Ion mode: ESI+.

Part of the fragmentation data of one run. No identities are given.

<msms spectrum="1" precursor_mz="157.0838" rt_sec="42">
<masses>157.085 151.012 150.991 145.940 144.026 141.088 139.073 139.042 134.011 125.005 116.980 115.986 113.057 108.960 106.991 97.986 97.063 95.090</masses>
<heights>100 6 6 8 12 9 8 7 7 16 7 7 8 8 22 13 6 12</heights>
</msms>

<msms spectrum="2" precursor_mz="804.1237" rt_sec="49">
<masses>731.717 710.735 645.880 645.014 644.017 638.528 622.023 617.954 617.063 598.072 557.978 539.052 465.049 463.030 457.850 436.938 421.842 326.944 316.947 290.108 258.049 185.110 184.105 183.096 181.082</masses>
<heights>5 5 5 12 12 6 7 5 5 7 7 7 7 6 5 4 5 8 5 6 5 15 28 100 5</heights>
</msms>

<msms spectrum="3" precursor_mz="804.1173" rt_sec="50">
<masses>801.234 779.895 743.734 711.979 656.954 644.004 636.447 618.976 618.008 567.845 557.649 554.976 551.100 511.086 501.038 474.881 426.906 421.054 359.041 321.060 210.155 185.100 184.098 183.099 183.050 181.083 164.925 135.003 128.955</masses>
<heights>4 6 3 4 4 11 4 3 5 5 4 5 4 5 4 4 6 5 4 4 4 4 15 100 4 22 5 3 4</heights>
</msms>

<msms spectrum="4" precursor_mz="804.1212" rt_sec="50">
<masses>800.251 792.990 755.819 703.082 686.857 672.625 667.884 645.022 644.017 573.959 541.874 526.969 508.939 506.410 473.966 468.879 416.897 397.990 393.384 392.040 346.924 235.055 185.110 184.101 183.098 181.087</masses>
<heights>7 5 6 7 6 9 5 8 28 7 5 5 5 10 9 6 6 7 7 12 7 5 10 11 100 14</heights>
</msms>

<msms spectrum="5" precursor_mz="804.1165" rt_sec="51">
<masses>668.828 657.198 649.814 645.007 644.010 643.977 642.848 618.090 562.961 562.880 551.983 533.073 491.143 490.309 484.933 478.659 455.872 446.881 434.208 416.994 393.991 382.832 369.121 364.372 356.960 337.089 306.998 270.922 184.099 183.098 181.088</masses>
<heights>4 3 5 11 4 4 3 4 3 7 5 4 3 3 5 4 6 3 4 4 4 6 4 3 5 3 4 4 16 100 9</heights>
</msms>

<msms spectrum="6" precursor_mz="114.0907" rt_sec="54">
<masses>114.091 96.083</masses>
<heights>100 7</heights>
</msms>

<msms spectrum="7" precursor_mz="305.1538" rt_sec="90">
<masses>305.156 303.141 285.970 272.954 257.243 206.853 137.064 85.104</masses>
<heights>100 9 6 5 5 5 9 6</heights>
</msms>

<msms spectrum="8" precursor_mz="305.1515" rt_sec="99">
<masses>303.130 279.075 275.908 274.111 246.143 242.885 209.032 138.062 137.059</masses>
<heights>26 24 25 17 21 18 22 18 100</heights>
</msms>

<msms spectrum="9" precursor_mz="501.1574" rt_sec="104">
<masses>501.154 499.242 498.209 484.042 479.340 465.065 457.093 426.101 425.010 416.102 409.004 406.012 379.014 378.219 354.179 349.892 348.993 339.992 331.857 328.071 323.905 317.096 294.140 282.916 262.860 247.093 234.967 227.066 161.061</masses>
<heights>100 8 5 5 6 8 7 5 7 8 6 6 5 7 5 6 6 6 7 5 8 9 6 7 9 10 6 5 5</heights>
</msms>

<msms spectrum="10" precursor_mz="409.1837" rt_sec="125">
<masses>409.186 407.482 407.201 391.129 388.023 374.948 365.147 362.989 341.127 327.066 310.915 300.269 300.083 289.934 282.088 277.143 277.093 261.054 245.027 242.973 227.061 205.038 196.072 193.137 189.045 171.115</masses>
<heights>100 7 7 9 5 5 17 11 5 6 4 7 6 7 6 8 5 7 9 5 6 5 7 7 12 5</heights>
</msms>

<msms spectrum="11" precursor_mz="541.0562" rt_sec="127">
<masses>507.509 490.219 486.589 482.901 480.833 469.097 443.176 440.036 426.023 424.113 402.088 395.922 363.000 360.016 336.935 335.138 329.040 313.209 303.189 302.057 284.096 273.034 271.031 269.129 261.061 257.053 250.004 242.009 219.062 205.996 183.034 156.822 156.012 108.041 79.056</masses>
<heights>7 5 9 7 7 6 6 8 11 6 6 6 7 7 6 8 9 10 6 8 7 8 100 6 7 6 6 7 10 11 7 6 23 11 7</heights>
</msms>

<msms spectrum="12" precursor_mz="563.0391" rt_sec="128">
<masses>537.961 536.016 494.159 455.312 443.065 430.085 424.046 411.506 406.955 391.089 385.442 367.045 344.979 334.082 323.148 311.026 308.085 305.099 296.042 295.145 295.120 295.003 294.032 293.012 291.123 284.013 272.005 243.056 235.083 172.197 168.073 167.074 165.089 163.110 156.010 127.009</masses>
<heights>6 8 5 8 8 8 8 7 6 6 6 5 5 5 7 9 5 6 5 6 6 11 9 100 6 8 7 10 6 6 5 9 7 6 19 6</heights>
</msms>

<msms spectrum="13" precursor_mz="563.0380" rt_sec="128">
<masses>517.997 509.107 504.515 440.065 405.039 386.810 385.162 383.044 366.116 365.823 364.997 344.995 344.097 341.686 329.031 320.067 312.961 311.023 298.980 297.127 295.149 295.069 295.011 294.014 293.164 293.061 293.015 292.886 273.029 272.032 271.997 271.031 256.028 223.093 156.021 116.024</masses>
<heights>2 2 2 3 3 3 4 3 2 2 3 4 3 3 4 3 2 10 3 2 4 2 6 12 3 5 100 3 3 4 2 12 4 2 4 2</heights>
</msms>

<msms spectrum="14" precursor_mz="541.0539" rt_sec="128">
<masses>539.183 505.025 498.078 475.157 461.007 457.010 426.023 407.125 405.678 383.160 376.048 373.090 367.143 362.987 348.086 344.996 320.993 308.025 293.021 287.071 283.147 273.028 272.031 271.088 271.031 269.136 268.125 250.020 228.094 223.102 220.937 157.015 156.012 108.043 94.056</masses>
<heights>4 4 3 4 3 3 4 3 4 3 4 3 4 6 5 10 5 3 6 3 4 7 17 3 100 4 5 4 3 4 5 6 40 4 5</heights>
</msms>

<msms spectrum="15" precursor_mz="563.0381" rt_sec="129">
<masses>496.963 462.993 441.096 441.017 440.676 402.119 387.058 385.173 384.152 383.143 363.004 351.215 346.012 336.184 330.998 311.025 308.979 304.845 297.131 295.149 295.007 294.019 293.014 287.013 271.036 263.089 247.050 233.063 201.087 187.094 179.974 179.066 167.057 156.012 143.037 108.048</masses>
<heights>3 2 3 3 3 4 3 3 3 4 6 2 3 2 3 12 2 3 3 2 13 26 100 2 5 2 2 3 3 3 2 2 3 5 2 2</heights>
</msms>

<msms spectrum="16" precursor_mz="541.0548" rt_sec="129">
<masses>539.238 515.061 500.692 496.089 483.231 407.958 400.949 392.824 391.194 378.875 373.078 364.034 343.673 339.153 334.085 302.071 293.039 281.098 274.179 274.034 273.071 273.027 272.033 271.032 268.126 268.020 267.126 265.143 264.058 252.021 251.128 195.076 195.016 185.083 157.006 156.011</masses>
<heights>2 2 2 3 3 2 2 2 2 2 3 4 5 2 3 4 3 2 2 2 2 12 10 100 3 4 3 2 2 3 2 3 3 2 3 26</heights>
</msms>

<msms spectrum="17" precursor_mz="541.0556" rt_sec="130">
<masses>514.895 513.039 510.410 469.103 465.485 463.028 437.986 411.229 395.875 371.056 363.060 358.860 327.989 310.147 293.014 283.150 283.109 279.133 274.130 273.031 272.033 271.032 269.951 269.094 268.143 249.076 234.904 209.079 203.067 195.100 157.015 156.010 121.025 115.022 109.102 94.065</masses>
<heights>2 2 3 2 3 2 3 3 3 2 3 2 2 2 2 4 4 2 3 18 14 100 2 2 2 3 3 2 3 2 2 54 3 2 2 3</heights>
</msms>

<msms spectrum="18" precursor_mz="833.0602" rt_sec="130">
<masses>831.089 783.254 710.491 695.156 654.084 638.492 619.094 613.057 602.528 599.029 597.018 578.992 565.040 564.079 564.035 563.047 499.002 483.027 456.442 439.859 405.065 404.242 388.960 370.072 364.974 348.968 334.895 326.983 311.023 295.024 294.016 293.015 283.088 277.102 156.008 147.081</masses>
<heights>3 4 4 5 3 3 3 3 4 6 3 3 4 3 7 6 5 4 3 5 3 3 4 5 3 3 2 3 7 10 17 100 2 2 3 3</heights>
</msms>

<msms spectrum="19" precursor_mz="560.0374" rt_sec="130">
<masses>511.085 500.480 498.084 457.127 451.999 442.036 401.997 390.973 364.009 345.004 337.085 332.872 315.079 311.059 311.023 307.062 299.110 295.020 294.018 293.169 293.016 291.122 290.010 289.097 285.064 283.120 271.038 271.018 269.105 269.079 268.953 257.068 255.986 243.910 173.082 155.986</masses>
<heights>5 4 3 4 5 3 4 4 3 4 4 4 3 4 4 3 4 4 11 5 100 5 3 4 4 4 9 3 6 5 3 3 4 5 4 4</heights>
</msms>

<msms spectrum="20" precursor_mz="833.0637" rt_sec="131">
<masses>772.621 725.038 712.807 705.385 698.052 690.034 689.627 652.528 598.611 594.128 567.086 565.075 564.031 563.043 554.737 494.424 494.064 472.864 415.901 409.195 403.097 385.324 362.072 328.912 313.105 311.017 295.154 295.111 295.008 294.016 293.013 289.170 280.124 271.029 248.917 211.128</masses>
<heights>6 4 4 4 4 6 4 6 4 4 4 5 15 11 4 5 5 4 4 4 4 4 4 4 4 11 5 4 5 17 100 4 4 4 4 4</heights>
</msms>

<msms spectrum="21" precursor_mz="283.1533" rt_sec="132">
<masses>283.150 281.131 278.108 265.137 249.034 245.027 241.953 239.090 231.038 230.120 223.102 221.054 219.107 215.104 197.083 196.031 193.055 179.104 174.983 159.113</masses>
<heights>100 22 6 28 15 9 8 7 12 7 5 8 8 6 11 8 7 10 7 5</heights>
</msms>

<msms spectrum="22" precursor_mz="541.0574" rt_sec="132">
<masses>498.097 494.515 466.491 448.050 404.320 385.032 371.179 363.984 363.006 359.235 345.997 345.141 337.107 325.089 303.065 284.131 283.150 283.122 282.143 274.101 273.027 272.036 271.033 269.129 268.162 267.124 247.080 233.098 229.074 226.953 188.936 186.001 158.006 157.009 156.897 156.011</masses>
<heights>3 5 3 4 7 3 3 3 3 3 4 3 3 3 3 3 6 3 4 3 11 21 100 3 3 3 3 3 4 3 3 3 3 3 3 34</heights>
</msms>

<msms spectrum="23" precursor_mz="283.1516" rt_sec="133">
<masses>283.148 281.142 265.138 233.066 229.109 223.055 218.954 205.013 200.090 177.009 167.031 161.125 160.079 150.984 131.086 109.100</masses>
<heights>100 5 5 7 5 5 8 7 5 8 11 6 6 6 5 5</heights>
</msms>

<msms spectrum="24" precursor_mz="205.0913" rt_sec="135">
<masses>205.092 195.139 186.988 183.075 182.017 180.912 177.039 173.125 173.074 173.011 161.065 149.103 146.963 126.983 100.993 82.984</masses>
<heights>100 9 6 16 7 10 4 13 6 6 7 8 9 8 6 7</heights>
</msms>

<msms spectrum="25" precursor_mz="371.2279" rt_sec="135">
<masses>371.231 369.185 369.162 369.092 366.862 358.015 351.178 350.032 339.002 334.085 326.013 325.070 284.183 283.182 283.094 279.146 279.087 265.094 250.050 239.156 237.029 235.110 228.891 208.966 198.960 195.124 177.112 177.026 175.070 151.080 151.037 147.081 133.086 131.066 117.090 89.060</masses>
<heights>86 11 9 7 5 12 7 6 5 5 6 6 5 6 5 6 6 5 5 8 5 6 5 5 7 12 34 6 6 5 6 6 100 8 6 62</heights>
</msms>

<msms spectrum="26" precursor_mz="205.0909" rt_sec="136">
<masses>205.089 189.040 185.920 183.082 182.056 176.936 161.060 149.098 139.060 138.015 109.101</masses>
<heights>100 6 5 23 13 8 9 7 7 9 6</heights>
</msms>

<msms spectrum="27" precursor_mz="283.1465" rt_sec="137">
<masses>283.149 265.142 264.086 255.937 255.058 252.988 241.125 231.036 229.028 228.090 225.110 223.067 219.103 202.986 193.046 178.086 174.006 146.997 143.002 139.039 121.071</masses>
<heights>100 13 10 5 6 6 7 7 6 5 5 6 6 9 7 8 7 7 6 7 6</heights>
</msms>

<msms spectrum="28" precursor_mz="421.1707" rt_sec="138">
<masses>421.166 419.167 418.051 405.094 396.846 384.984 381.197 372.111 363.171 362.110 360.050 323.893 307.077 305.151 291.075 283.141 271.050 268.091 257.076 257.032 219.085 209.043 190.962 143.049 124.041 83.081 81.032</masses>
<heights>100 6 6 8 5 6 6 5 10 8 9 7 5 5 6 5 7 8 7 5 7 5 10 5 7 6 9</heights>
</msms>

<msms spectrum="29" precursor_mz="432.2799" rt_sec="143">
<masses>432.285 427.721 417.342 416.261 416.221 415.257 386.951 377.918 371.219 365.189 361.036 354.998 352.176 327.196 309.183 303.104 284.978 279.085 273.013 259.089 257.072 254.165 233.048 221.139 203.960 195.117 188.011 177.116 175.093 145.057 137.057 134.076 133.088 133.067 91.076 89.060</masses>
<heights>51 3 5 18 5 100 3 3 5 5 4 5 4 4 13 4 4 5 6 5 3 7 5 14 6 5 8 19 4 9 4 5 52 5 4 26</heights>
</msms>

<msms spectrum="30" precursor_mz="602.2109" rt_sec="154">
<masses>602.205 599.163 590.213 577.173 569.077 524.135 523.148 514.155 513.717 495.146 488.098 443.176 437.028 403.113 371.007 363.182 348.082 323.084 307.052 286.047 268.125 267.122 261.066 251.967 250.115 249.113 241.068 219.101 193.045 188.088 187.076 175.087 170.060 159.083 158.064 149.100</masses>
<heights>11 5 5 5 5 5 8 6 8 5 5 5 6 6 6 7 8 5 5 7 6 24 5 6 11 100 5 14 7 4 5 4 6 8 5 4</heights>
</msms>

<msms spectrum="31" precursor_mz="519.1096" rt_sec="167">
<masses>519.114 517.203 516.161 501.270 501.120 475.990 475.147 466.019 443.085 442.945 433.056 414.944 397.111 383.945 367.140 366.978 327.053 325.189 318.090 299.093 297.034 287.054 277.118 275.125 273.038 248.219 243.108 242.994 237.071 223.055 209.085 206.991 181.048 153.092 149.060 87.041</masses>
<heights>100 14 7 5 5 7 5 7 5 5 6 6 9 6 5 7 6 6 6 4 8 9 5 4 8 5 6 7 4 5 5 6 14 8 8 6</heights>
</msms>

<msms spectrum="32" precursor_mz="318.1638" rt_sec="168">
<masses>318.165 316.655 316.195 316.160 303.081 281.154 271.056 261.001 255.060 251.074 243.127 239.094 201.993 199.097 188.104 181.046 149.059 127.028 110.035</masses>
<heights>100 8 9 18 6 6 5 6 6 6 6 6 10 6 11 5 6 9 7</heights>
</msms>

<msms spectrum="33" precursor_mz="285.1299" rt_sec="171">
<masses>285.131 283.146 272.136 267.157 266.210 266.009 261.087 255.034 250.199 239.100 234.977 234.100 233.080 230.099 226.183 217.107 192.974 191.142 189.012 183.087 167.102 164.988 162.062 156.011 148.084 146.108 139.078 135.087 123.118 109.064 99.047</masses>
<heights>100 16 9 7 7 7 5 5 13 6 5 9 6 10 6 5 8 7 6 11 5 5 6 8 5 6 5 8 7 7 6</heights>
</msms>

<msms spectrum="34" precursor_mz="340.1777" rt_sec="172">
<masses>340.181 338.167 323.185 322.088 321.178 315.043 309.891 302.042 289.110 286.145 279.128 278.102 277.068 274.207 273.053 267.129 262.033 259.108 254.011 247.109 245.084 237.021 209.121 205.115 196.996 196.932 181.048 176.085 105.071</masses>
<heights>100 3 2 4 4 3 3 3 3 2 2 7 2 3 3 4 5 3 3 4 4 2 6 3 4 3 7 4 4</heights>
</msms>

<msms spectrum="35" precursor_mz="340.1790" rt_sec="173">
<masses>340.178 338.193 312.110 301.059 281.097 272.868 265.070 260.123 250.087 243.059 240.103 240.073 235.109 235.046 230.103 229.004 222.138 201.008 193.164 191.153 191.131 191.090 185.150 181.049 177.053 176.019 175.073 167.025 150.097 147.117 141.049 140.044 137.059 131.077 109.101 83.046</masses>
<heights>100 5 6 6 6 5 5 5 6 7 5 6 7 5 9 5 11 5 6 10 6 6 5 6 8 7 5 7 6 5 5 5 6 9 10 6</heights>
</msms>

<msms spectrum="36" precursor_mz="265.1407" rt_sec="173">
<masses>265.143 249.164 247.135 231.137 225.001 222.030 219.133 209.114 207.104 207.063 204.064 195.044 194.085 184.092 183.100 179.017 174.066 173.995 173.054 163.104 157.099 149.100 121.100 109.067 99.045 97.066</masses>
<heights>100 8 8 5 11 6 5 5 5 5 6 8 8 8 5 6 6 7 6 6 8 5 7 8 7 9</heights>
</msms>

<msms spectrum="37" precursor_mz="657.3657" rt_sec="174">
<masses>657.370 638.166 634.184 623.038 566.161 563.303 561.578 552.203 549.584 521.029 515.039 501.117 484.135 476.100 471.220 467.152 466.176 454.083 451.998 431.141 414.022 407.205 391.022 385.223 385.125 377.133 372.126 371.256 315.121 308.028 279.066 279.032 227.058 209.081 205.998 171.020</masses>
<heights>100 3 6 3 4 5 5 3 4 6 3 7 4 5 6 4 3 5 6 3 5 5 5 3 3 3 6 4 6 4 3 4 4 5 3 5</heights>
</msms>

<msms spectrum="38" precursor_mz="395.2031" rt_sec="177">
<masses>395.206 393.278 393.195 392.225 375.095 371.175 370.173 370.074 363.038 361.184 361.124 357.239 347.088 340.108 323.059 311.093 305.025 294.012 292.081 273.193 248.136 248.046 247.044 242.076 227.058 217.088 209.088 205.129 189.037 179.015 177.929 175.146 149.012 131.087 121.099 113.111</masses>
<heights>100 3 12 3 2 2 4 2 2 2 2 2 3 2 2 3 2 2 2 2 2 2 2 2 2 2 3 4 2 2 3 2 2 3 3 2</heights>
</msms>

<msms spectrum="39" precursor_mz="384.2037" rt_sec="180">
<masses>384.206 382.201 373.942 365.226 347.188 326.159 311.312 311.083 307.147 304.094 302.068 301.101 280.974 280.098 279.160 275.039 253.016 251.131 246.922 243.119 234.077 233.064 227.108 225.060 221.048 218.038 205.993 205.129 199.096 196.038 189.047 188.108 184.026 166.090 159.069 125.056</masses>
<heights>100 15 5 4 9 5 9 5 4 8 4 4 5 5 5 8 5 5 5 5 5 8 8 6 4 7 5 15 6 6 8 7 6 16 5 6</heights>
</msms>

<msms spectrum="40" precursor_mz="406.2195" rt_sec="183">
<masses>406.215 404.211 404.133 403.705 371.114 359.144 347.143 342.061 317.083 303.022 299.058 294.218 265.093 261.101 248.982 246.017 242.856 233.054 225.088 210.119 201.000 194.902 179.124 179.059 178.056 171.040 169.157 155.107 137.098 133.089 120.983</masses>
<heights>100 9 7 12 4 5 4 6 8 5 4 9 5 4 4 6 6 4 7 14 4 4 5 5 6 8 5 4 8 5 4</heights>
</msms>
